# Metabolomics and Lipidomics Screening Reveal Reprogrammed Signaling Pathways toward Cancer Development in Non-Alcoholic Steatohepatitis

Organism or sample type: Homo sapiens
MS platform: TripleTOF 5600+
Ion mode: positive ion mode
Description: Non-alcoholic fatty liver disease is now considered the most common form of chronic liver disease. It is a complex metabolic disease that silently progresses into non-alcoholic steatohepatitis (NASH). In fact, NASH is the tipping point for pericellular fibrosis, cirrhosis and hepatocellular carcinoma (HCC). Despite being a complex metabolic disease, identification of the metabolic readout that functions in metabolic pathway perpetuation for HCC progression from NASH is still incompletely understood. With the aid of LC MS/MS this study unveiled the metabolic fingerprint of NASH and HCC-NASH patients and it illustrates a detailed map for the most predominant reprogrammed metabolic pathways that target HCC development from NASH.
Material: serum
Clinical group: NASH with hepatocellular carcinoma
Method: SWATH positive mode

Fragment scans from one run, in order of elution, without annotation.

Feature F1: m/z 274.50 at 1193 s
strong (>30%): 149.023
medium (5-30%): 150.027 256.298 205.085 74.096
weak (<5%): 57.069 121.027 270.278

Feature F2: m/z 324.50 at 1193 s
strong (>30%): 304.301 317.116 281.245 300.354 301.139 147.079 321.241 112.895 307.246 285.238 183.100 311.150 319.280
medium (5-30%): 282.254

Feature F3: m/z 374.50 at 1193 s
strong (>30%): 149.023 227.129 365.224 353.277 370.299 358.369
medium (5-30%): 367.292 355.070 129.054 333.278 331.264 368.314 359.374 112.896

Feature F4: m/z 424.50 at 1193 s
strong (>30%): 397.295 271.153 389.340 414.321 419.308 407.347 413.345 406.268
medium (5-30%): 405.267 373.305 413.265 415.315 355.262 398.305

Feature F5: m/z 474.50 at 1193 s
strong (>30%): 463.338 441.323 458.348 341.019 315.183 447.345 223.170 465.358 445.331 445.124 391.336 413.338 429.093 451.325

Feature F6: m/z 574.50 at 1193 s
strong (>30%): 550.385 551.389 562.323 567.326 559.471
medium (5-30%): 184.072 568.332 563.334 569.323 569.427 550.623 552.392 561.484 557.452

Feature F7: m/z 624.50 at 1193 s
strong (>30%): 610.186 611.359 615.441 611.188 355.070 619.480 612.183 617.446 184.072 356.071
medium (5-30%): 618.449 613.203 613.410 616.443

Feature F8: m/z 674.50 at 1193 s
strong (>30%): 656.497 184.073 657.498
medium (5-30%): 661.425 658.498 653.429 157.121 655.387 639.476 657.359 663.422 654.370 666.469 662.442

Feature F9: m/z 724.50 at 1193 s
strong (>30%): 713.499 184.075 701.559 722.500 717.549 702.553 714.508 708.493 709.449 715.478 711.484 719.467 716.525 654.428

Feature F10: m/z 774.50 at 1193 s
strong (>30%): 753.482 767.493 759.226 758.221 754.473 184.073
medium (5-30%): 755.488 760.227 761.208 766.535 756.482 768.487 591.361 769.452

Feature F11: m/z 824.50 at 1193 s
strong (>30%): 820.611 184.074 817.629 815.619 804.559 802.590 821.575 810.559 800.597 812.521 811.516 814.473 820.539 624.638

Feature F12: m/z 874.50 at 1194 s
strong (>30%): 855.574 869.587 861.043 869.523 866.529 562.318 864.626 870.540 584.510 599.503 627.526 859.580 862.540 871.392

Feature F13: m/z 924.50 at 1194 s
strong (>30%): 906.269 627.534 906.682 900.969 922.017 908.656 628.527 904.623 907.261 909.539 676.396 905.490 922.606 922.466

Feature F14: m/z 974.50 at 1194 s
strong (>30%): 952.679 953.673 966.537 960.163 959.582 966.701 968.629 562.334 969.572 954.544 954.876 954.662 950.852 664.420

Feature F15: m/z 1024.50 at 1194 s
strong (>30%): 562.328 1004.588 942.141 1010.819 1019.171 1012.540 1000.595 563.336 1008.640 1002.114 1002.679 1010.702 1018.651 1017.599

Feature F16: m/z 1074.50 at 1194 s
strong (>30%): 1068.702 562.326 1059.688 1069.687 1058.803 1053.726 958.142 1055.804 1066.684 928.201 1068.599 1066.814 1055.075 298.346

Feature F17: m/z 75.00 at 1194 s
strong (>30%): 59.048
medium (5-30%): 53.001 69.042 60.050 58.032 61.031 70.065 53.037 56.047
weak (<5%): 55.053 72.082 52.028 57.055 65.037

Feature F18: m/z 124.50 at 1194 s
strong (>30%): 118.086 65.038 59.047 58.064 73.065
medium (5-30%): 121.030 122.096 91.055 93.056 59.070 77.038 106.067 115.054 72.079

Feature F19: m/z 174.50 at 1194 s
strong (>30%): 158.155 149.023
medium (5-30%): 135.106 135.044 73.065 170.095 130.065 158.099 163.040 77.039 163.127 107.050 159.157 91.054

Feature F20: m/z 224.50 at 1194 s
strong (>30%): 149.023 205.157
medium (5-30%): 220.181 159.065 217.105 206.162 145.100 219.175 93.068 121.028 207.165 222.113 221.181 135.115

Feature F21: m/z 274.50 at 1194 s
strong (>30%): 149.022
medium (5-30%): 150.026 205.086
weak (<5%): 256.300 121.026 57.069 74.095

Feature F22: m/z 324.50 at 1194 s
strong (>30%): 300.348 317.114 304.298 281.246 321.240 301.141 285.241 307.246 147.080 183.101 299.256 303.248 169.087 199.167

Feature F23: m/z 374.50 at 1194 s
strong (>30%): 149.025 227.127 365.226 355.076
medium (5-30%): 331.267 267.003 366.259 371.302 370.300 358.372 355.277 291.237 112.897 371.109

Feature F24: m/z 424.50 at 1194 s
strong (>30%): 389.342 397.297 271.158 403.340 419.312 407.353 406.268 387.324 405.336 413.336 415.325 413.263 414.332 221.155

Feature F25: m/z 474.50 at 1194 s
strong (>30%): 341.018 463.342 458.352 441.323 445.331 315.178 465.349 391.343 447.349 223.168 452.370 413.340 445.122 342.016

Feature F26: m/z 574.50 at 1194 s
strong (>30%): 550.384 551.388 562.324 567.329 184.072
medium (5-30%): 559.469 568.333 563.330 572.372 552.391 570.385 104.106 550.629 561.302

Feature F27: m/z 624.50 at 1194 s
strong (>30%): 610.189 355.070 611.185 611.354 612.182 615.435 617.451 619.488 184.074
medium (5-30%): 612.367 613.193 605.413 357.069 356.071

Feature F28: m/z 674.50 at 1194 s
strong (>30%): 656.495 184.075 657.498
medium (5-30%): 655.383 661.434 663.426 656.393 653.437 658.497 666.473 664.449 157.124 659.404 639.476

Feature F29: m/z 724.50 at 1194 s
strong (>30%): 713.495 184.073 709.455 714.504 722.494 710.465 717.546 701.564 702.555 716.518
medium (5-30%): 718.542 703.560 654.422 719.484

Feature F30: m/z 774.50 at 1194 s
strong (>30%): 753.480 754.480 755.490 760.230
medium (5-30%): 759.230 758.220 767.521 184.074 751.519 756.547 766.562 760.589 769.496 697.533

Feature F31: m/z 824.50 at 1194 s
strong (>30%): 821.578 820.596 184.072 811.512 803.587 815.612 804.575 812.558 802.595 817.565 813.588 819.622 817.628 584.515

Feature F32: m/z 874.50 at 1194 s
strong (>30%): 859.529 599.510 869.566 856.518 602.480 868.533 618.451 863.656 872.480 860.584 627.538 857.553 604.474 852.525

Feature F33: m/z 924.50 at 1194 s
strong (>30%): 627.535 913.533 907.239 909.659 911.534 922.029 906.230 690.378 906.503 906.585 914.088 912.606 562.316 908.533

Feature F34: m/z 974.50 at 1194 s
strong (>30%): 969.651 962.529 966.680 965.524 952.612 967.501 953.432 957.682 951.641 898.213 970.567 972.539 953.562 958.528

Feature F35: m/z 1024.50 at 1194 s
strong (>30%): 1022.572 1002.601 1013.543 1011.691 1008.778 1003.582 1021.548 1015.490 1010.705 796.287 1008.516 1009.904 970.154 1003.698

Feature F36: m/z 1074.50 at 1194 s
strong (>30%): 1067.903 1071.704 1068.670 1057.537 1070.293 1072.668 1056.746 1068.937 1053.551 112.893 563.196 562.321 1061.629 946.188

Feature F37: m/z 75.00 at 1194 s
strong (>30%): 59.050
medium (5-30%): 69.045 53.004 53.039 70.065 61.042 72.043 73.064 60.049 72.079
weak (<5%): 55.055 61.028 68.056 65.040

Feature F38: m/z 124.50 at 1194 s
strong (>30%): 118.087 59.050 73.065 58.066 65.040 121.030
medium (5-30%): 122.097 107.074 91.056 72.083 93.061 77.040 119.088 79.054

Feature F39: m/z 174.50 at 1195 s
strong (>30%): 158.155 149.026
medium (5-30%): 158.097 135.046 135.105 162.114 121.031 163.040 73.065 149.119 59.050 102.093 107.086 163.121

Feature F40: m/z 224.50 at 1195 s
strong (>30%): 149.022 205.158
medium (5-30%): 220.182 217.107 207.163 219.177 159.065 177.053 197.105 133.098 173.086 121.028 129.067 93.068

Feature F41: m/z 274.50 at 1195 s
strong (>30%): 149.022
medium (5-30%): 150.026 205.086
weak (<5%): 256.298 74.096 57.069 121.027 270.279

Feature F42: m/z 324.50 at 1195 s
strong (>30%): 317.116 285.244 301.141 304.299 281.250 300.356 147.082 321.241 211.206 286.245 299.257 163.077 303.249 279.228

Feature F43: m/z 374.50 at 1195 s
strong (>30%): 149.025 227.128 365.250 358.368
medium (5-30%): 129.054 371.296 331.262 133.098 363.290 163.076 354.279 266.999 361.316 366.293

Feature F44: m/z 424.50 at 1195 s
strong (>30%): 397.298 271.157 389.345 407.331 406.270 419.316 421.333 405.337 414.326 371.298 413.343
medium (5-30%): 413.266 419.274 403.345

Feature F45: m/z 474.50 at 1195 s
strong (>30%): 445.119 341.017 445.328 463.336 458.349 441.317 429.084 315.178 465.354 391.342 447.346 223.166 429.334 446.123

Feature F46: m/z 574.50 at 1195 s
strong (>30%): 550.387 551.391 562.326 567.328 559.468 184.075
medium (5-30%): 563.336 550.625 561.487 568.328 552.388 561.311 572.373 569.433

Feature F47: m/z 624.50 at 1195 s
strong (>30%): 610.188 611.357 615.444 355.072 611.191 617.443 619.481 612.187 184.072 616.451 356.073 605.401
medium (5-30%): 613.191 601.474

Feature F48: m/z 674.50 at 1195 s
strong (>30%): 656.496 184.072 657.500
medium (5-30%): 655.369 661.429 663.422 653.426 658.503 657.377 651.432 639.456 157.121 670.467 665.435

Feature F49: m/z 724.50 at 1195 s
strong (>30%): 713.498 709.442 184.071 714.502
medium (5-30%): 722.499 701.561 716.493 702.563 715.489 717.546 710.439 711.485 701.406 718.541

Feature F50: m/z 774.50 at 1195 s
strong (>30%): 753.477 754.470 755.483 758.217 184.070 768.512 759.225 760.225
medium (5-30%): 766.532 758.557 759.498 771.478 767.491 770.499

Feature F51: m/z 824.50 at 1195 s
strong (>30%): 820.594 817.641 815.642 804.607 803.621 802.599 184.076 803.529 814.523 806.545 816.627 811.543 811.467 817.512

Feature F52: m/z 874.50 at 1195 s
strong (>30%): 855.568 870.510 868.580 862.612 867.544 660.438 857.529 600.485 599.509 872.544 869.592 867.437 588.348 853.587

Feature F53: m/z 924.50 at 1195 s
strong (>30%): 901.534 627.537 921.997 562.320 906.669 918.571 828.243 913.596 914.605 907.654 917.552 902.520 676.398 913.439

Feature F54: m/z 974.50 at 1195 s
strong (>30%): 952.666 971.486 958.151 950.707 961.631 964.177 956.544 970.632 966.720 962.022 965.549 957.597 960.164 714.496

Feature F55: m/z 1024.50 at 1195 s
strong (>30%): 1015.147 562.331 1010.447 1012.619 563.211 1021.424 1011.520 938.268 588.340 589.332 1017.566 1017.635 1004.539 1019.427

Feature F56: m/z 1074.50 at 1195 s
strong (>30%): 1067.644 1066.543 562.340 1051.640 1057.522 1054.736 1067.931 546.350 727.564 946.191 1069.620 1068.554 1051.733 1059.598

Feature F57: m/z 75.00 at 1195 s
strong (>30%): 59.050
medium (5-30%): 69.046 53.003 61.036 72.081 53.038 60.082 70.067
weak (<5%): 52.029 55.053

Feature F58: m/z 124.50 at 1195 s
strong (>30%): 118.086 58.065 59.050 65.038 121.026 73.066
medium (5-30%): 72.081 119.090 107.073 59.072 108.082 77.039 114.092 122.093

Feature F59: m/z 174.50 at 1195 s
strong (>30%): 158.153 149.023
medium (5-30%): 135.043 93.068 157.092 117.064 135.103 170.096 163.038 73.065 163.123 105.071 159.159 79.052

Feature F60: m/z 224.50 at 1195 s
strong (>30%): 149.022 205.160 220.184
medium (5-30%): 207.168 217.109 177.055 145.100 129.064 206.161 79.053 159.063 73.063 211.167 121.027
